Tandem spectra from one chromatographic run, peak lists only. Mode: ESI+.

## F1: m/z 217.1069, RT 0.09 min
STRONG:
98.9756, 157.0168, 217.1050
MEDIUM:
158.0173
WEAK:
54.9876, 71.9527, 74.9324, 88.1127, 102.0895, 129.0734, 155.0691, 159.0346, 173.0771, 175.9808

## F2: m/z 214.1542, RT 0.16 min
STRONG:
113.0287, 127.0809, 155.0755, 197.1194
MEDIUM:
85.0368
WEAK:
89.0322, 127.0308, 131.0779, 172.0995, 172.1375, 172.9745, 179.1044

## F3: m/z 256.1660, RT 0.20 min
STRONG:
163.0680, 239.1324
MEDIUM:
105.0292, 127.0807, 154.9696
WEAK:
59.0488, 84.0785, 85.0373, 89.0568, 113.9448, 133.0799, 173.1202, 197.0836, 214.1465

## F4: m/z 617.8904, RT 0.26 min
STRONG:
89.0610, 133.0862, 177.1120, 221.1374
MEDIUM:
73.0302, 87.0457, 124.0803, 146.0934, 155.0975, 199.1262, 243.1499, 265.1617, 309.1880, 617.8928

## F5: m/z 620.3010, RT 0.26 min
STRONG:
89.0612, 133.0857, 177.1113, 221.1374, 620.2996
MEDIUM:
73.0303, 87.0452, 124.0808, 146.0934, 199.1240, 265.1650, 353.2165, 618.5684, 618.6613

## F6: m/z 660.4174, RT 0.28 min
STRONG:
89.0613, 133.0848, 177.1114, 221.1384, 660.4146
MEDIUM:
73.0305, 124.0806, 146.0940, 199.1253, 265.1672, 309.1895, 397.2403, 658.7750, 658.8638

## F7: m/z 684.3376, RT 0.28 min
STRONG:
89.0614, 133.0864, 177.1127, 221.1389, 684.3362
MEDIUM:
73.0310, 87.0475, 124.0809, 146.0939, 199.1270, 265.1639, 309.1901, 353.2204, 547.3228

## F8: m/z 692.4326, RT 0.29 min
STRONG:
89.0614, 133.0858, 177.1117, 221.1422, 692.4330
MEDIUM:
73.0302, 87.0438, 199.1254, 243.1494, 265.1648, 309.1942, 608.3879, 689.9167, 690.0593

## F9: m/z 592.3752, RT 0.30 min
STRONG:
89.0568, 133.0805, 177.1040, 221.1288
MEDIUM:
73.0267, 87.0412, 102.0639, 124.0760, 146.0872, 155.0913, 199.1164, 265.1527, 309.1792, 590.7153

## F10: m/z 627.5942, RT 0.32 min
STRONG:
89.0613, 133.0854, 177.1123, 221.1392, 627.5974
MEDIUM:
73.0309, 124.0812, 199.1249, 243.1525, 265.1657, 353.2144, 623.6355, 625.7932, 626.0938

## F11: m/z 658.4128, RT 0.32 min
STRONG:
89.0610, 133.0853, 177.1117, 221.1371, 265.1640, 658.4151
MEDIUM:
124.0800, 146.0941, 199.1250, 243.1519, 353.2169, 415.2614, 656.7130, 656.9070

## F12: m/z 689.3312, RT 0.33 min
STRONG:
89.0610, 133.0849, 177.1117, 221.1363, 686.2563, 687.4290, 689.3299
MEDIUM:
124.0818, 155.0979, 265.1628, 353.2206, 459.2867, 671.3039, 687.5299

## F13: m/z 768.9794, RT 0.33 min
STRONG:
89.0610, 133.0853, 177.1109, 221.1374, 768.9718
MEDIUM:
124.0798, 199.1240, 265.1628, 309.1901, 353.2171, 503.3053, 547.3438, 766.9086, 767.2530

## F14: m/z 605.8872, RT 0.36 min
STRONG:
89.0620, 133.0866, 177.1122, 221.1369, 269.0009, 433.0059, 605.8814
MEDIUM:
186.9941, 284.9731, 351.0042, 359.9611, 514.9909, 523.9700, 603.9807

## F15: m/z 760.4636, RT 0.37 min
STRONG:
268.9987, 433.0034, 515.0070, 597.0090
MEDIUM:
186.9943, 351.0006, 679.0121
WEAK:
133.0860, 284.9727, 448.9771, 678.9271, 700.1575, 700.2148, 758.5866

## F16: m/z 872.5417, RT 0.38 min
STRONG:
872.5329
WEAK:
300.9468, 463.0030, 545.0264, 627.0030, 812.3025, 812.3351, 812.3661, 812.4273, 812.9341, 812.9995, 842.8783, 854.3239, 855.5101

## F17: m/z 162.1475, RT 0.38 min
STRONG:
102.0872
MEDIUM:
58.0652, 59.0728
WEAK:
60.0445, 60.0806, 61.0285, 120.0942, 120.9615

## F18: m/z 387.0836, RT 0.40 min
STRONG:
387.0843
MEDIUM:
139.0208
WEAK:
103.0539, 107.0495, 155.0146, 167.0162, 178.0764, 183.0108, 193.1006, 211.0513, 223.0937, 271.0969, 286.0859, 350.0556

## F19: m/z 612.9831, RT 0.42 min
STRONG:
202.9692, 284.9732, 448.9751, 530.9887, 612.9797
MEDIUM:
269.0008, 313.1504, 341.1244, 366.9619, 385.1680, 449.2891, 530.9677
WEAK:
187.0001, 515.0339

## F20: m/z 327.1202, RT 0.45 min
STRONG:
98.9858, 174.9930, 251.0027, 310.2295
MEDIUM:
88.1119, 123.0424, 137.0548, 195.0951, 253.1002, 266.9861, 267.1118, 267.1676, 269.1430, 310.1998

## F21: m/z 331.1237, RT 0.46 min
STRONG:
104.9915, 271.1035, 331.1268
WEAK:
91.0551, 98.9865, 149.0232, 150.0231, 174.0364, 174.9933, 176.9851, 253.1144, 278.1907, 313.2025, 314.1537

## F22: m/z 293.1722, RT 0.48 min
STRONG:
293.1723
WEAK:
119.0973, 121.1057, 123.0806, 137.0598, 200.1180, 221.0764, 233.0640, 233.1128, 235.1307, 257.1536, 261.1065, 275.1775, 275.2047

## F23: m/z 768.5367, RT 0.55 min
STRONG:
376.2597, 393.2873
MEDIUM:
751.5107, 768.5375

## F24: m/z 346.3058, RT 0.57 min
STRONG:
59.0631, 98.9860, 329.0062, 346.3045
MEDIUM:
174.9887, 174.9986, 176.9918, 251.0015, 252.9981, 329.2399
WEAK:
286.2401, 311.2171, 311.2598, 329.0783

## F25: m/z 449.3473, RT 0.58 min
STRONG:
449.3485
MEDIUM:
268.0788, 376.2553
WEAK:
74.0978, 88.1160, 154.0857, 302.1925, 317.1746, 363.1834, 391.2379, 396.2834, 404.2293

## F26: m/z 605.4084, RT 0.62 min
STRONG:
605.4069
WEAK:
89.0585, 133.0864, 133.0998, 177.1190, 194.1112, 259.2054, 277.2135, 337.1089, 441.2717, 545.2448, 587.3392, 596.8748, 596.9016

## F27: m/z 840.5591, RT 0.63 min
STRONG:
464.3685, 465.3708, 840.5651
MEDIUM:
463.3647
WEAK:
88.1152, 89.0571, 133.0859, 177.1136, 221.1380, 541.3575, 822.4523, 823.5027, 823.5341, 823.5694

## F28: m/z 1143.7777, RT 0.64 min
STRONG:
376.2612, 393.2860, 768.5393, 1143.7817
MEDIUM:
751.5159
WEAK:
392.0422

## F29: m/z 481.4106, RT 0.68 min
STRONG:
481.4117
MEDIUM:
59.0620, 88.1130, 423.3601
WEAK:
89.1169, 300.1079, 393.2444, 394.2632, 406.3300, 421.1136, 421.1662, 421.2141, 421.2658, 463.3321

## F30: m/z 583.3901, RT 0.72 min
STRONG:
583.3926
MEDIUM:
574.8805
WEAK:
89.0614, 121.0678, 133.0876, 177.1121, 221.1374, 277.2211, 327.2101, 492.3557, 518.8227, 523.1234, 565.1954, 566.1845

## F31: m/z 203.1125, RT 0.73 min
STRONG:
82.9991, 101.0084, 143.0184, 143.0565, 203.1144
MEDIUM:
161.0647
WEAK:
101.9827, 111.0090, 115.0529, 125.0272, 161.0318, 161.0883, 185.0968

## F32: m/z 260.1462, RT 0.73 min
STRONG:
98.9763, 174.0362, 260.1458
MEDIUM:
140.0020, 159.0327
WEAK:
54.9885, 158.9972, 173.0291, 175.0457, 176.0515, 188.0536, 200.0251, 200.0596, 219.0882

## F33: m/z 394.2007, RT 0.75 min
STRONG:
377.2623
MEDIUM:
309.1972, 310.2007, 359.1677, 376.2508, 377.1783, 377.1973
WEAK:
119.0843, 302.1749, 303.1903, 333.1848, 335.2387, 359.2480, 376.2705

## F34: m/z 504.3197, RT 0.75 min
STRONG:
407.3362, 424.3632
MEDIUM:
383.9948
WEAK:
89.1171, 133.0891, 257.2523, 384.0930, 444.1440, 487.2997

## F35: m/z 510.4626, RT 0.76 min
STRONG:
451.1674, 493.2097, 510.4602
MEDIUM:
88.1130, 184.0754, 331.1272, 387.1920, 395.0995, 423.3624, 433.1546
WEAK:
377.0918, 385.2962, 430.3227, 469.3015

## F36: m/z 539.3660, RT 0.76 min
STRONG:
539.3638
MEDIUM:
530.8499
WEAK:
89.0622, 121.0697, 133.0877, 177.1148, 233.1849, 277.2160, 474.7950, 479.1538, 479.1934, 494.2082, 530.8299, 537.6546

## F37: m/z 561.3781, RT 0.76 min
STRONG:
561.3748
MEDIUM:
277.2173, 496.8138, 552.8732
WEAK:
89.0634, 133.0861, 135.0780, 165.0888, 175.0959, 177.1102, 235.0443, 501.1936

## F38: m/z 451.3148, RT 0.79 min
STRONG:
451.3120
MEDIUM:
308.1978, 386.7332, 392.2527, 442.7988
WEAK:
57.0730, 89.0602, 133.0877, 147.0818, 165.0929, 177.1121, 221.1388, 277.2154, 374.2506

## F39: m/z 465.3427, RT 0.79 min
STRONG:
465.3395
MEDIUM:
385.2916, 392.2531
WEAK:
74.0981, 74.1065, 88.1116, 300.9825, 308.1932, 344.9744, 374.2486, 392.2810, 405.0268, 405.2342, 448.3035

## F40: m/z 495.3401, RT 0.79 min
STRONG:
437.3718, 495.3369
MEDIUM:
59.0640, 331.1415, 430.7643, 486.8342
WEAK:
89.0583, 102.1282, 103.1281, 177.1129, 265.1630, 277.2169, 435.2069, 486.8159

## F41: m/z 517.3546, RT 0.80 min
STRONG:
517.3508
MEDIUM:
177.1150, 508.8377
WEAK:
89.0595, 121.0668, 131.0647, 133.0853, 175.0987, 233.1861, 277.2114, 452.7803, 452.8080, 457.1225, 500.3203

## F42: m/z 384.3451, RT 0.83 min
STRONG:
384.3400
MEDIUM:
88.1130, 349.2750
WEAK:
59.0629, 102.1232, 263.1385, 323.9745, 323.9923, 324.2260, 331.2681, 343.1864, 367.2669, 367.2787, 367.2997

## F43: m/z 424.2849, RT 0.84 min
STRONG:
88.1144, 239.1496, 372.2989, 389.3228, 407.3416
MEDIUM:
88.0764, 133.0842, 364.1478, 390.3040, 407.1639
WEAK:
242.0383, 354.2812, 406.2531, 407.3163

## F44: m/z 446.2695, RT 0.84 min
STRONG:
446.2683
MEDIUM:
413.2298
WEAK:
59.0629, 88.1114, 100.1142, 100.1227

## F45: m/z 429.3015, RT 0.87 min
STRONG:
420.7861, 429.3010
MEDIUM:
57.0747, 121.0680, 364.7274
WEAK:
89.0595, 133.0863, 155.0997, 177.1103, 277.2159, 303.2339, 309.1808, 369.2418, 415.2431

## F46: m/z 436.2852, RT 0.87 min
STRONG:
88.1135, 436.2846
MEDIUM:
100.1148
WEAK:
59.0583, 83.0894, 141.1458, 149.0231, 221.0885, 253.9821, 375.9194, 376.2849, 417.9496, 419.2404

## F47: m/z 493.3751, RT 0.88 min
STRONG:
493.3722
MEDIUM:
102.1291
WEAK:
88.1143, 100.1147, 101.1071, 182.0835, 373.2547, 395.1032, 420.2424, 433.0990, 433.1225, 476.2885, 476.3179, 491.7316

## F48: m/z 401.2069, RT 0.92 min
STRONG:
59.0630, 401.2065
MEDIUM:
296.9633
WEAK:
88.1121, 123.0880, 214.9515, 239.1375, 240.1328, 340.9702, 340.9871, 341.1109, 384.3183

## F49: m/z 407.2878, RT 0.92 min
STRONG:
398.7773, 407.2894
MEDIUM:
133.0857, 233.1922, 253.1362, 277.2173, 342.7094
WEAK:
57.0727, 59.0643, 165.0905, 219.1214, 243.0316, 334.1980, 389.2467

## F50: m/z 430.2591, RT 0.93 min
STRONG:
88.1137, 430.2616
MEDIUM:
365.2220
WEAK:
88.0768, 89.0609, 102.1321, 133.0871, 365.7307, 413.2848, 413.3003, 421.2910, 421.7845, 421.8010, 421.8087

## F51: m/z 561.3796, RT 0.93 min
STRONG:
561.3807
MEDIUM:
397.1375, 552.8695
WEAK:
89.0558, 121.0693, 133.0887, 233.1967, 277.2171, 321.2455, 323.7315, 381.1446, 395.1711, 496.7968, 544.3366

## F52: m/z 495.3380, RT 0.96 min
STRONG:
437.3765, 486.8288, 495.3386
MEDIUM:
59.0648, 430.7624
WEAK:
89.0621, 121.0636, 133.0882, 165.0878, 177.1147, 277.2251, 331.1667, 420.3565, 437.3546

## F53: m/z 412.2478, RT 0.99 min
STRONG:
100.1116, 371.1698, 412.2484
MEDIUM:
88.1106, 325.2951, 395.2841
WEAK:
83.0898, 88.1186, 102.1295, 308.0554, 352.1877, 371.2349, 395.1971, 395.3135

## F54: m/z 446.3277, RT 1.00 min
STRONG:
446.3239
WEAK:
79.0524, 85.0310, 97.0994, 109.1025, 144.1074, 165.0541, 197.0785, 228.0695, 233.1867, 323.9474, 429.2992, 429.3141

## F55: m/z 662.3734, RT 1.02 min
STRONG:
184.0726, 277.2144, 538.8944, 602.2055, 602.2627, 603.4028, 645.4428, 660.3550
WEAK:
59.0600

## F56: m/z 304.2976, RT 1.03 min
STRONG:
304.2962
MEDIUM:
113.0599, 212.2362
WEAK:
58.0664, 88.0778, 91.0549, 122.0835, 184.0822, 256.2632, 269.1273, 287.1570, 287.1761, 287.1941, 287.2382

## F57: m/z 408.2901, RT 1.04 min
STRONG:
88.1126, 408.2953
MEDIUM:
149.0216, 222.1264, 223.1110, 390.2387, 399.7747
WEAK:
57.0749, 88.0821, 279.1569, 306.1779, 325.1901, 372.2329, 391.2890

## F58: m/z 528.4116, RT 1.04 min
STRONG:
387.2542, 511.2242, 528.4114
MEDIUM:
393.1436, 433.1795, 511.3907
WEAK:
119.0818, 177.1121, 215.0429, 275.0668, 333.1299, 339.2860, 387.2855, 468.2366

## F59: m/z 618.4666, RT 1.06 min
STRONG:
435.2555, 455.1010, 559.2742, 601.1989, 601.4262
MEDIUM:
59.0660, 439.1925, 455.3495, 459.2627, 556.2977, 559.2429, 583.3982, 601.2452, 601.3085

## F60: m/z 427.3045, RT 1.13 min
STRONG:
315.1776, 427.3031
MEDIUM:
209.1191
WEAK:
89.0609, 121.0645, 133.0840, 133.0909, 147.0765, 165.0896, 177.1053, 177.1231, 184.0648, 253.1349

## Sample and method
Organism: Mus musculus
Material: kidney
Health: diabetic
Genotype: db/db
Enos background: +/+
Title: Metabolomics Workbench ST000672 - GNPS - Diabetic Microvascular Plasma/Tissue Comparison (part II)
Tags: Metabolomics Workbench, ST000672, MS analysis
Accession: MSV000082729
